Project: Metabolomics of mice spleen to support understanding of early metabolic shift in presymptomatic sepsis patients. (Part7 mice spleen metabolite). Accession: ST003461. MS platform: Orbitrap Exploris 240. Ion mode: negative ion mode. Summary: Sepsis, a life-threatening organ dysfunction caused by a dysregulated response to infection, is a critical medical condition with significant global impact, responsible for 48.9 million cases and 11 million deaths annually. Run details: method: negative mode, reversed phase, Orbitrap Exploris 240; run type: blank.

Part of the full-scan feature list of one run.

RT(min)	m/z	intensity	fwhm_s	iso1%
12.39	173.876	3.4e4	16	-
12.39	165.894	3.3e4	5	-
12.40	224.909	4.0e4	35	-
12.40	319.890	3.6e4	9	-
12.40	178.949	2.9e4	9	-
12.40	591.762	2.8e4	5	-
12.41	535.807	3.2e4	9	-
12.41	343.893	3.1e4	10	-
12.41	204.897	2.4e4	5	-
12.42	102.934	9.3e4	40	-
12.42	155.897	3.5e4	21	-
12.42	474.781	3.5e4	30	-
12.44	474.192	4.5e4	45	-
12.44	522.776	4.1e4	5	-
12.44	203.074	3.5e4	11	-
12.44	344.864	3.2e4	14	-
12.44	290.890	3.1e4	22	-
12.44	483.792	3.1e4	5	-
12.45	237.959	3.0e4	10	-
12.45	308.864	2.7e4	7	-
12.46	519.778	2.6e4	5	-
12.47	171.947	3.5e4	7	-
12.47	221.842	2.9e4	28	-
12.47	657.717	2.8e4	12	-
12.47	538.827	2.4e4	4	-
12.49	328.891	3.8e4	15	-
12.49	557.871	3.5e4	60	-
12.49	538.801	3.5e4	13	-
12.49	437.814	3.3e4	12	-
12.49	418.846	3.2e4	6	-
12.49	367.877	3.0e4	10	-
12.49	229.862	2.8e4	5	-
12.50	210.867	4.6e4	28	-
12.50	199.887	3.7e4	36	-
12.50	403.849	3.5e4	16	-
12.50	793.690	3.3e4	9	-
12.50	539.826	2.9e4	12	-
12.50	348.839	2.8e4	6	-
12.51	305.870	4.1e4	77	-
12.51	123.911	3.1e4	10	-
